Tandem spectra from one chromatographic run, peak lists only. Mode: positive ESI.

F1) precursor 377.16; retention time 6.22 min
strong (>30%): 313.143 359.148 377.158
medium (5-30%): 93.070 95.085 105.070 107.086 109.065 119.086 121.065 121.101 123.080 133.101 135.080 145.101 149.096 157.101 169.101 171.117 173.096 183.117 185.096 187.112 225.127 243.138 253.124 267.138 269.153 271.132 285.148 295.133 313.179 331.153 341.143 341.172 359.186

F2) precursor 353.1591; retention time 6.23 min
strong (>30%): 105.070 107.085 109.065 119.086 121.101 123.080 133.101 145.101 149.096 151.075 159.117 171.117 173.096 175.112 177.091 187.111 189.091 189.127 201.128 205.122 215.107 229.122 243.138 261.148 271.133 271.168 275.163 289.143 289.179 307.154 317.137 317.174 335.148 335.185 336.150 353.157

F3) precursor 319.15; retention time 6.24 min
strong (>30%): 273.148 301.143 319.153
medium (5-30%): 93.070 95.085 97.065 105.070 107.086 109.065 119.085 123.080 129.018 131.085 133.101 135.080 145.101 157.101 159.117 161.096 171.117 173.096 185.132 187.111 199.111 199.147 213.127 217.121 227.143 231.137 241.122 255.137 259.133 273.184 283.133 283.169 301.179

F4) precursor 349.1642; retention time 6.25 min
strong (>30%): 285.148 303.159 331.154 349.163
medium (5-30%): 105.070 107.085 109.065 119.086 123.080 133.101 135.080 145.101 147.080 149.096 157.101 161.096 171.117 173.096 173.132 183.117 185.133 187.112 197.132 215.107 225.127 229.122 239.143 243.138 257.154 267.138 271.133 285.184 289.143 313.143 313.179 331.190

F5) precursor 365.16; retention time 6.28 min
strong (>30%): 95.085 105.070 107.085 109.065 119.085 121.101 133.101 135.080 145.101 157.101 159.117 171.117 213.127 241.123 255.138 273.148 283.169 301.143 301.179 319.153 326.204 329.137 329.174 347.148 347.186 356.215 365.157
medium (5-30%): 81.070 109.101 123.080 161.096 185.132 189.091 217.122 259.132 283.132

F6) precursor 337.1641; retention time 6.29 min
strong (>30%): 319.153 337.164
medium (5-30%): 107.085 109.065 119.085 121.101 133.101 145.101 147.080 149.096 157.101 159.117 161.096 163.075 171.117 173.096 175.112 185.132 187.112 189.091 199.112 203.106 213.127 217.122 227.143 231.138 241.123 245.153 255.138 259.132 273.148 277.143 291.158 301.143 301.180 319.190

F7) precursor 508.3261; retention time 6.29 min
strong (>30%): 110.096 490.316 508.327
medium (5-30%): 434.326 472.305
weak (<5%): 81.070 91.054 93.070 95.085 105.070 109.065 416.316

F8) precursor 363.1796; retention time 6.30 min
strong (>30%): 299.163 317.175 327.159 345.170 363.180
medium (5-30%): 81.070 105.070 107.085 109.065 119.086 123.080 135.080 145.101 157.101 159.117 161.096 171.116 173.096 185.132 187.112 211.148 213.128 215.106 217.122 229.121 239.143 243.138 253.158 257.154 271.167 281.153 285.148 299.128 303.159 317.138 345.132

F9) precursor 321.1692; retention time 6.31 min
strong (>30%): 137.096 243.137 257.153 261.148 275.164 285.148 303.159 321.169
medium (5-30%): 93.070 105.070 107.085 109.065 119.085 123.080 133.101 135.080 145.101 149.096 157.101 159.117 161.096 171.117 173.096 173.133 175.112 177.091 187.112 201.127 203.107 215.107 215.143 217.122 229.122 229.158 275.128 303.124

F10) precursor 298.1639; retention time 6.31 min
strong (>30%): 217.122 263.128 281.138
medium (5-30%): 81.070 83.049 95.086 105.070 107.085 119.085 121.065 131.085 133.101 135.080 145.101 151.076 173.133 175.111 189.127 199.112 203.107 221.118 235.133 245.117 245.154 263.163 281.171
weak (<5%): 93.070 95.049 109.065 113.060 121.101 137.096 147.117 149.096 179.070 266.140

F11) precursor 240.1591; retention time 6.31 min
strong (>30%): 205.122 223.133
medium (5-30%): 83.049 93.070 95.086 111.080 113.060 121.065 123.080 125.096 139.075 149.060 167.070 177.127 208.133 240.159
weak (<5%): 97.065 159.117 163.112 208.097

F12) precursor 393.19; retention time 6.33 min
strong (>30%): 109.065 311.164 329.175 357.170 375.135 375.182 393.189
medium (5-30%): 93.070 95.049 95.086 107.086 119.086 121.101 123.081 131.086 133.101 135.080 145.101 157.101 159.117 161.096 171.117 173.096 175.075 197.133 199.112 241.123 255.138 269.152 283.132 283.169 301.143 315.158 329.138 347.147 347.184

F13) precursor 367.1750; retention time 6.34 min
strong (>30%): 93.070 99.044 105.070 107.085 109.065 119.086 121.065 121.101 123.080 133.101 135.080 151.075 157.101 159.117 161.096 165.091 171.117 177.091 187.111 201.127 229.123 243.138 257.154 271.133 285.148 289.143 303.159 313.143 321.170 331.153 331.191 332.156 349.165 349.202 350.166 367.171

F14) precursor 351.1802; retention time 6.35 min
strong (>30%): 93.070 95.049 107.085 109.065 119.085 123.080 145.101 149.096 157.101 159.117 171.117 245.154 269.153 287.164 305.138 305.174 315.158 333.132 333.169 351.179
medium (5-30%): 99.044 121.101 133.101 147.117 153.091 165.091 173.096 175.111 199.112 201.127 213.127 217.123 227.144 259.169 273.146 287.128

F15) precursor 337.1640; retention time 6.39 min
strong (>30%): 171.116 213.127 231.138 245.153 259.132 273.148 291.158 301.143 319.153 337.163
medium (5-30%): 93.070 107.086 109.065 119.085 123.080 131.085 133.101 135.080 145.101 149.096 157.101 159.117 161.096 173.096 173.132 175.112 185.132 189.091 191.106 203.106 217.122 227.143 255.137 277.143 301.178 319.190

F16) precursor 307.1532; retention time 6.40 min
strong (>30%): 201.127 243.138 261.148 275.139 289.143 289.179 307.153
medium (5-30%): 83.049 105.070 107.085 109.065 119.085 121.101 123.080 133.101 145.101 151.075 157.101 159.080 159.117 161.096 171.117 173.096 173.132 183.117 187.112 189.127 205.122 215.105 215.142 219.138 229.122 233.153 247.130 271.133 271.169

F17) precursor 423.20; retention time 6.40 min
strong (>30%): 405.192 423.200
medium (5-30%): 81.070 93.070 95.049 95.085 105.070 107.085 109.065 119.085 121.065 123.080 133.101 135.080 137.096 145.101 149.096 161.097 171.117 175.112 183.117 199.112 201.090 203.106 213.127 217.122 241.122 281.153 299.164 313.178 341.175 359.184 369.168 387.180 388.180 406.192

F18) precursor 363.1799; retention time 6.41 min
strong (>30%): 299.163 327.159 345.170 363.180
medium (5-30%): 93.070 95.049 95.085 105.070 107.086 119.085 131.085 133.101 145.101 157.101 171.116 173.096 185.133 187.111 199.112 201.127 211.113 211.148 215.107 239.143 243.137 257.153 271.169 281.153 285.148 287.129 299.127 303.106 303.157 317.137 317.175 345.129

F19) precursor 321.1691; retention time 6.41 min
strong (>30%): 243.138 257.153 261.148 275.164 285.148 303.159 321.169
medium (5-30%): 93.070 105.070 107.085 109.065 119.085 121.065 123.044 123.080 131.085 135.080 145.101 149.096 157.101 159.080 159.117 161.096 171.117 173.096 173.132 175.112 191.107 201.091 201.127 215.107 215.143 219.102 229.122 229.158 303.123

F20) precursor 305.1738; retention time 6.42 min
strong (>30%): 171.117 199.111 243.137 245.153 259.132 259.168 287.129 287.164 305.175
medium (5-30%): 95.085 99.044 105.070 109.065 119.085 121.065 129.018 131.085 133.101 135.080 145.101 157.101 159.080 159.117 161.096 173.132 175.111 185.132 187.112 199.148 203.106 213.128 227.142 231.137 241.122 241.159 269.153

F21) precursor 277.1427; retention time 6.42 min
strong (>30%): 217.122 231.138 259.132 277.143
medium (5-30%): 95.049 105.070 107.085 109.065 119.085 121.065 131.086 133.101 135.081 143.085 145.101 147.080 147.117 157.101 159.080 159.116 161.096 171.116 173.096 175.076 175.112 185.132 189.091 189.127 199.112 203.106 213.127 217.085 231.102 241.122 259.095 259.168

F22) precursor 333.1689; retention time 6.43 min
strong (>30%): 269.153 287.164 315.159 333.169
medium (5-30%): 93.070 105.070 107.086 109.065 119.085 121.065 133.101 145.101 147.116 149.096 151.039 157.101 159.116 161.096 163.112 165.091 171.117 173.096 183.117 185.132 187.112 199.112 209.117 213.128 227.144 241.159 255.137 273.148 287.128 297.148 315.122 315.196

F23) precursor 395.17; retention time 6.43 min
strong (>30%): 81.070 93.070 95.049 95.085 107.085 109.065 119.085 121.101 123.081 131.085 133.101 145.101 149.096 157.100 159.117 161.096 171.117 187.112 213.128 225.128 229.122 243.138 271.133 285.148 303.159 313.143 313.179 317.138 331.153 331.190 341.175 349.164 359.146 359.185 377.156 377.205

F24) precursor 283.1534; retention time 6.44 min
strong (>30%): 93.070 95.049 95.085 97.065 99.044 107.086 109.065 111.080 113.060 119.085 121.065 121.101 123.080 131.086 133.101 135.080 145.101 149.096 155.106 159.116 163.075 163.112 177.127 181.086 181.122 187.111 191.107 205.122 207.101 219.138 223.132 225.111 247.133 248.136 265.143 283.152

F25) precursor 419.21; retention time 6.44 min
strong (>30%): 93.070 95.049 95.085 105.070 107.086 109.065 119.086 121.101 123.081 133.101 135.080 145.101 147.081 149.096 151.075 157.101 161.096 173.096 241.122 309.148 355.153 355.191 373.161 383.186 401.158 401.200 419.210
medium (5-30%): 79.054 81.070 85.065 97.065 131.086 175.112 187.111 313.179 341.176

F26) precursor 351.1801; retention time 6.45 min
strong (>30%): 351.181
medium (5-30%): 93.070 95.049 107.085 109.065 119.086 121.101 145.101 149.096 157.101 159.117 161.096 165.091 171.117 173.096 176.118 187.112 191.106 203.106 213.127 217.123 227.143 245.101 245.153 259.133 259.169 260.126 269.153 273.148 287.127 287.164 305.138 305.174 315.158 333.132 333.169

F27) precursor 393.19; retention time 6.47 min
strong (>30%): 107.085 119.085 133.101 171.116 173.096 311.164 329.174 357.169 375.140 375.180 393.190
medium (5-30%): 81.070 93.070 95.049 105.070 109.065 121.065 121.101 131.085 135.080 145.101 147.080 157.101 187.111 199.112 209.132 227.107 255.138 269.153 283.133 283.164 315.159 329.138 339.158 347.187 357.132

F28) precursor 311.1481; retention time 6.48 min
strong (>30%): 187.112 205.122 233.117 265.143
medium (5-30%): 83.049 93.070 95.085 97.065 105.070 107.085 109.065 119.086 121.065 121.101 123.080 125.060 133.101 135.080 137.059 145.101 149.096 151.075 159.117 173.096 191.107 215.107 219.138 229.122 247.132 251.127 261.112 275.128 279.121 293.139 293.174 311.148

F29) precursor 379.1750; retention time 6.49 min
strong (>30%): 315.159 333.169 343.153 361.164 379.174
medium (5-30%): 81.070 93.070 95.049 95.086 107.085 109.065 119.085 123.080 133.101 135.080 145.101 149.096 159.116 161.096 171.117 173.096 175.111 185.096 185.132 187.111 199.111 203.106 241.122 255.139 269.153 273.148 287.164 297.148 301.143 319.154 325.143

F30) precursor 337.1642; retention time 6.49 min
strong (>30%): 231.138 273.148 291.158 301.143 319.153 337.163
medium (5-30%): 93.070 95.086 105.070 107.085 109.065 119.086 121.101 123.080 125.060 133.101 135.080 145.101 157.101 159.117 161.096 171.117 175.112 185.132 189.127 199.148 203.106 213.127 217.122 227.143 245.153 255.138 259.133 277.143 301.179 319.189
